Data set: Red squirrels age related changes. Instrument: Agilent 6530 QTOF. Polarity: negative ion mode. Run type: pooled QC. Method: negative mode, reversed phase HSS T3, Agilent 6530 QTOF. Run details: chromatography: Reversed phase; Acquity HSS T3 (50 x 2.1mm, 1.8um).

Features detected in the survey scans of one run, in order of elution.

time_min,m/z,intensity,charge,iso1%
19.47,315.197,4.0e3,1,27
19.49,333.207,4.2e3,1,22
19.49,242.949,1.6e3,-,-
19.49,175.022,1.5e3,-,-
19.50,628.312,1.3e3,1,34
19.51,496.273,1.4e3,-,-
19.53,627.375,1.3e3,-,-
19.54,630.326,2.3e3,1,33
19.56,625.359,2.1e3,-,-
19.56,219.846,1.5e3,-,-
19.56,233.863,1.5e3,-,-
19.57,556.325,6.0e3,1,29
19.58,557.326,1.8e3,1,30
19.59,313.238,1.6e3,-,-
19.59,335.223,4.7e3,1,25
19.60,637.360,2.4e3,1,37
19.61,498.288,1.4e3,1,45
19.62,215.165,5.2e3,1,17
19.62,134.865,1.6e3,-,-
19.63,301.202,1.8e3,-,-
19.64,509.276,1.4e3,1,36
19.64,580.326,1.3e3,1,34
19.67,221.946,2.9e3,-,-
19.69,657.313,1.6e3,1,39
19.71,164.926,2.1e3,-,-
19.74,604.328,3.2e3,1,46
19.74,313.237,1.6e3,-,-
19.74,359.207,2.6e3,1,20
19.74,317.213,2.1e3,-,-
19.79,243.196,4.3e3,1,16
19.79,134.893,3.1e3,-,-
19.79,375.202,9.3e3,1,22
19.79,523.326,2.5e3,1,36
19.80,479.189,1.9e3,1,26
19.80,287.223,1.4e3,-,-
19.82,180.973,3.0e3,-,-
19.82,175.022,1.9e3,-,-
19.83,497.275,2.0e3,-,-
19.84,269.838,1.3e3,-,-
19.85,233.154,4.5e3,1,21
19.85,313.238,2.3e3,1,24
19.86,239.165,8.7e3,1,17
19.86,237.149,4.6e3,1,18
19.86,145.928,1.5e3,-,-
19.87,351.088,5.4e3,1,18
19.87,395.207,4.5e3,1,29
19.87,134.865,1.5e3,-,-
19.88,371.208,2.6e3,1,21
19.89,604.329,2.9e3,1,41
19.89,233.860,1.4e3,-,-
19.90,281.176,1.8e3,-,-
19.91,639.375,2.3e3,1,38
19.92,527.286,1.4e3,1,30
19.94,248.962,1.6e3,-,-
19.95,267.195,1.3e3,-,-
19.96,359.207,2.1e3,1,28
19.97,621.365,4.5e3,1,44
19.98,277.180,8.0e3,1,25
20.01,405.166,2.3e3,-,-
20.02,415.196,6.4e3,1,25
20.02,542.335,1.9e3,1,42
20.02,383.187,1.6e3,-,-
20.03,827.553,6.5e3,1,54
20.03,483.241,2.6e3,-,-
20.03,624.260,1.6e3,1,44
20.04,604.202,3.5e3,1,38
20.04,611.292,2.2e3,1,46
20.04,642.177,1.7e3,1,37
20.04,241.181,1.6e3,-,-
20.04,640.181,1.4e3,-,-
20.10,134.893,3.5e3,-,-
20.10,237.149,3.4e3,-,-
20.13,233.861,1.5e3,-,-
20.14,371.207,1.3e3,-,-
20.14,309.207,2.3e3,1,20
20.14,597.292,1.9e3,1,34
20.15,430.317,2.3e3,1,33
20.17,205.840,3.6e3,-,-
20.18,219.848,1.5e3,-,-
20.18,279.868,1.3e3,-,-
20.19,437.222,1.9e3,1,30
20.19,257.819,1.7e3,-,-
20.20,128.951,1.3e3,-,-
20.21,257.175,2.1e3,-,-
20.21,215.869,1.7e3,-,-
20.21,556.250,1.5e3,-,-
20.22,566.277,4.4e3,-,-
20.22,269.839,1.5e3,-,-
20.23,391.285,4.2e3,1,23
20.24,277.145,5.8e3,1,18
20.24,567.291,1.7e3,-,-
20.26,269.177,1.5e3,-,-
20.28,255.822,1.9e3,-,-
20.29,471.260,3.3e3,1,31
20.31,243.196,2.1e3,1,20
20.32,267.196,1.8e3,-,-
20.32,379.242,1.7e3,-,-
20.33,215.166,2.4e3,-,-
20.33,173.926,1.8e3,-,-
20.34,413.218,6.4e3,1,25
20.35,401.232,1.7e3,1,33
20.35,175.019,1.3e3,-,-
20.35,679.366,1.3e3,1,33
20.35,497.276,4.5e3,-,-
20.35,178.975,1.4e3,-,-
20.36,283.190,1.6e3,-,-
20.38,454.294,1.3e3,-,-
20.39,397.223,3.0e3,-,-
20.39,447.260,3.0e3,1,27
20.40,349.215,4.7e3,1,26
20.40,678.371,1.6e3,-,-
20.41,421.201,3.2e3,1,29
20.41,381.227,2.5e3,1,23
20.41,449.214,1.8e3,1,39
20.41,521.199,1.6e3,-,-
20.42,453.211,7.6e3,1,29
20.42,771.452,3.1e3,1,46
20.42,443.184,2.8e3,1,32
20.42,485.149,1.9e3,1,41
20.42,468.148,1.3e3,-,-
20.43,609.365,1.4e3,1,58
20.43,288.219,1.3e3,-,-
20.44,271.191,4.6e3,1,18
20.44,481.280,2.3e3,1,39
20.46,257.132,1.7e3,-,-
20.48,239.165,4.7e3,1,15
20.51,475.306,5.1e3,1,34
20.52,809.433,2.5e3,1,47
20.53,465.211,8.9e3,1,26
20.53,455.182,3.3e3,1,21
20.53,533.200,1.8e3,1,31
20.53,680.307,1.4e3,1,40
20.53,527.181,1.3e3,-,-
20.54,279.196,2.1e3,-,-
20.54,795.451,2.0e3,1,48
20.54,497.148,1.4e3,1,41
20.55,433.200,2.9e3,1,23
20.55,119.908,1.7e3,-,-
20.55,205.840,2.0e3,-,-
20.55,485.261,1.9e3,-,-
20.55,596.286,1.8e3,1,41
20.55,207.836,1.6e3,-,-
20.56,311.222,3.6e3,1,32
20.59,485.256,2.2e3,-,-
20.59,136.892,1.5e3,-,-
20.60,453.286,4.1e3,1,30
20.60,443.257,2.7e3,-,-
20.60,475.278,1.8e3,-,-
20.60,667.406,3.3e3,1,40
20.60,475.270,2.2e3,-,-
20.61,623.379,3.6e3,1,38
20.61,651.373,2.6e3,1,37
20.62,317.211,2.3e3,1,29
20.62,431.336,2.0e3,1,25
20.62,390.224,1.4e3,-,-
20.63,243.195,1.5e3,-,-
20.65,426.135,4.8e3,1,32
20.69,335.223,5.9e3,-,-
20.70,315.249,1.3e3,-,-
20.70,391.285,7.8e3,1,28
20.72,288.620,1.5e3,-,-
20.73,144.923,4.9e3,-,-
20.73,163.897,2.1e3,-,-
20.74,205.840,2.0e3,-,-
20.75,543.166,3.3e3,1,34
20.75,132.868,1.3e3,-,-
20.75,110.977,1.8e3,-,-
20.76,242.945,2.2e3,-,-
20.76,224.061,1.3e3,-,-
20.78,207.836,1.7e3,-,-
20.79,131.945,2.4e3,-,-
20.80,173.925,1.9e3,-,-
20.80,441.210,2.1e3,1,27
20.80,129.936,1.8e3,-,-
20.81,293.207,1.5e3,1,25
20.82,315.198,2.9e3,1,24
20.83,444.331,4.4e3,-,-
20.83,257.212,2.8e3,-,-
20.84,444.335,4.1e3,-,-
20.85,253.181,3.2e3,1,15
20.87,269.212,2.0e3,1,25
20.88,365.233,2.3e3,-,-
20.88,383.240,1.6e3,-,-
20.89,351.230,1.8e3,1,34
20.90,429.212,1.7e3,1,27
20.91,175.022,1.8e3,-,-
20.93,621.364,1.3e3,-,-
20.94,493.281,4.2e3,1,36
20.95,385.208,1.5e3,-,-
20.97,481.273,1.7e3,1,33
20.99,498.285,1.5e3,1,41
21.00,301.157,1.9e3,-,-
21.00,357.263,1.4e3,-,-
21.01,241.181,5.8e3,1,15
21.02,313.181,3.6e3,1,25
21.03,313.236,4.4e3,-,-
21.03,248.961,1.7e3,-,-
21.04,313.238,3.7e3,-,-
21.04,117.929,1.7e3,-,-
21.04,269.211,1.5e3,-,-
21.06,537.379,1.9e3,1,36
21.10,376.226,8.5e3,-,-
21.10,429.212,2.9e3,1,27
21.10,913.476,2.0e3,1,56
21.10,379.249,6.9e3,1,32
21.10,473.276,4.3e3,1,30
21.10,377.253,2.1e3,-,-
21.10,413.253,1.4e3,-,-
21.17,968.716,3.1e3,-,-
21.17,968.825,2.6e3,-,-
21.18,399.239,7.6e3,1,24
21.20,381.229,1.5e3,1,37
21.21,610.305,1.6e3,-,-
21.23,250.145,5.1e3,1,16
21.23,317.212,3.0e3,-,-
21.24,309.207,9.5e3,1,23
21.25,477.320,2.0e3,-,-
21.25,595.383,1.4e3,-,-
21.25,379.249,2.7e3,1,32
21.26,593.370,3.6e3,1,41
21.26,313.239,2.0e3,1,22
21.26,405.265,1.5e3,1,31
21.27,458.313,4.4e3,1,28
21.27,452.282,3.0e3,1,36
21.27,488.258,2.2e3,1,47
21.28,621.365,1.9e3,1,37
21.29,351.231,5.6e3,1,25
21.29,584.358,2.6e3,1,44
21.30,307.190,2.4e3,-,-
21.30,383.241,2.0e3,1,31
21.30,229.181,1.7e3,-,-
21.30,241.179,1.3e3,-,-
21.30,333.205,1.7e3,-,-
21.31,293.212,4.7e3,1,23
21.31,387.311,2.2e3,1,26
21.35,425.250,1.4e3,-,-
21.35,509.275,8.0e3,1,29
21.35,389.269,6.8e3,1,30
21.35,269.211,3.3e3,1,20
21.36,221.946,1.4e3,-,-
21.36,329.235,1.3e3,-,-
21.37,174.955,6.2e3,-,-
21.39,405.262,1.9e3,-,-
21.40,512.300,5.0e3,1,30
21.41,536.300,2.1e3,1,38
21.43,266.151,4.5e3,-,-
21.43,242.943,1.9e3,-,-
21.43,102.955,1.7e3,-,-
21.44,180.972,2.5e3,-,-
21.44,267.147,1.8e3,-,-
21.45,593.370,6.4e3,1,37
21.45,269.212,3.8e3,1,21
21.45,373.258,1.5e3,-,-
21.46,267.194,2.7e3,-,-
21.46,339.216,1.8e3,-,-
21.46,331.205,1.8e3,1,19
21.47,496.304,1.6e3,1,36
21.48,487.270,1.4e3,-,-
21.49,501.282,1.6e3,1,33
21.49,102.952,1.5e3,-,-
21.50,333.138,1.4e3,-,-
21.51,319.227,1.3e3,-,-
21.52,511.292,5.7e3,1,41
21.52,637.359,1.5e3,-,-
21.53,387.238,3.6e3,-,-
21.54,283.232,1.4e3,-,-
21.55,299.222,4.3e3,1,23
21.55,469.363,3.6e3,-,-
21.55,410.693,1.6e3,2,43
21.55,375.239,8.4e3,-,-
21.55,276.160,2.3e3,1,20
21.56,775.389,4.5e3,1,43
21.57,269.212,3.5e3,1,25
21.57,311.220,2.6e3,-,-
21.57,410.195,2.5e3,1,27
21.58,467.297,2.6e3,1,33
21.59,243.196,4.0e3,1,20
21.59,477.322,3.3e3,1,42
21.59,353.189,2.4e3,-,-
21.59,423.275,1.9e3,-,-
21.59,420.094,1.4e3,-,-
21.59,378.269,1.3e3,-,-
21.60,363.216,6.0e3,1,19
21.60,331.205,5.7e3,1,19
21.60,569.404,2.6e3,1,43
21.60,395.159,1.9e3,-,-
21.60,405.262,2.4e3,-,-
21.60,132.936,1.7e3,-,-
21.60,431.201,1.5e3,-,-
21.61,293.212,8.7e3,1,20
21.61,378.264,1.4e3,-,-
21.62,511.291,5.8e3,-,-
21.63,555.426,8.1e3,1,37
21.65,502.271,7.9e3,1,26
21.65,580.288,4.2e3,1,30
21.65,570.260,1.5e3,1,32
21.65,515.308,1.5e3,-,-
21.65,648.276,1.4e3,-,-
21.65,484.304,3.6e3,-,-
21.65,525.343,2.8e3,1,32
21.65,102.954,2.2e3,-,-
21.65,164.926,1.8e3,-,-
21.66,494.290,1.5e3,-,-
21.68,475.292,3.1e3,1,34
21.68,173.926,2.2e3,-,-
21.68,119.908,1.7e3,-,-
21.69,271.228,7.5e3,1,19
21.70,431.280,4.3e3,1,33
21.70,317.214,1.6e3,-,-
21.70,376.236,5.0e3,-,-
21.70,313.235,4.6e3,-,-
21.70,443.227,1.8e3,-,-
21.70,394.147,1.7e3,-,-
21.70,892.556,1.4e3,1,60
21.70,812.545,1.3e3,1,52
21.71,828.539,7.2e3,1,49
21.71,359.223,3.3e3,1,18
21.71,620.274,3.3e3,-,-
21.71,634.246,3.3e3,1,39
21.71,698.291,2.3e3,1,36
21.71,502.291,2.1e3,-,-
21.71,648.263,1.8e3,1,61
21.71,545.239,1.7e3,1,41
21.71,395.166,1.6e3,-,-
21.71,850.521,1.5e3,1,40
21.71,622.273,1.4e3,-,-
21.71,433.292,1.3e3,-,-
21.72,269.212,2.8e3,1,21
21.73,277.145,6.1e3,1,18
21.73,467.302,4.3e3,1,34
21.73,457.274,1.5e3,-,-
21.73,465.318,1.4e3,-,-
21.74,535.328,2.1e3,-,-
21.75,223.170,3.0e3,-,-
21.75,378.271,2.4e3,-,-
21.75,129.937,1.9e3,-,-
21.75,401.233,3.2e3,1,26
21.75,542.251,1.4e3,1,43
21.75,365.142,1.3e3,-,-
21.77,538.315,8.4e3,1,27
21.77,407.279,3.2e3,1,28
21.77,528.287,1.8e3,1,39
21.77,433.300,1.7e3,-,-
21.78,299.223,7.0e3,1,17
21.78,477.253,5.2e3,1,32
21.78,431.298,1.4e3,-,-
21.79,553.409,2.3e3,1,35
21.80,369.234,1.3e3,-,-
21.80,427.262,7.9e3,1,25
21.80,437.289,5.1e3,1,31
21.80,459.273,4.6e3,-,-
21.80,117.929,2.5e3,-,-
21.80,449.255,2.0e3,-,-
21.81,405.270,1.5e3,-,-
21.82,555.425,5.5e3,1,42
21.82,446.230,4.0e3,1,33
21.82,623.379,2.5e3,-,-
21.82,436.201,2.2e3,-,-
21.82,478.167,2.2e3,1,39
21.82,757.484,1.6e3,-,-
21.82,396.222,1.5e3,-,-
21.83,586.316,7.4e3,1,35
21.83,134.894,4.1e3,-,-
21.83,110.977,1.7e3,-,-
21.84,333.219,8.5e3,1,18
21.84,245.176,6.6e3,1,13
21.84,335.144,5.7e3,-,-
21.84,355.203,5.0e3,1,18
21.84,257.130,3.9e3,-,-
21.84,550.313,3.9e3,-,-
21.84,329.127,3.7e3,-,-
21.84,320.068,3.6e3,-,-
21.84,579.421,3.2e3,-,-
21.84,450.265,3.1e3,-,-
21.84,359.221,3.0e3,-,-
21.84,387.216,2.7e3,-,-
21.84,403.135,2.4e3,-,-
21.84,433.218,2.3e3,-,-
21.84,380.167,2.3e3,-,-
21.84,293.245,2.1e3,-,-
21.84,551.302,2.0e3,-,-
21.84,136.892,2.0e3,-,-
21.84,373.214,1.6e3,-,-
21.84,387.271,1.5e3,-,-
21.84,131.047,1.4e3,-,-
21.84,309.170,1.4e3,-,-
21.84,540.292,1.3e3,-,-
21.85,421.329,6.0e3,1,30
21.85,895.556,5.4e3,1,60
21.85,854.555,4.0e3,1,50
21.85,784.477,2.8e3,-,-
21.85,399.347,2.7e3,-,-
21.85,836.540,1.5e3,1,58
21.85,487.299,1.3e3,-,-
21.85,908.602,1.3e3,-,-
21.85,501.276,2.8e3,-,-
21.85,347.102,2.6e3,1,24
21.85,331.213,2.2e3,-,-
21.85,519.398,1.8e3,1,36
21.85,409.270,1.4e3,-,-
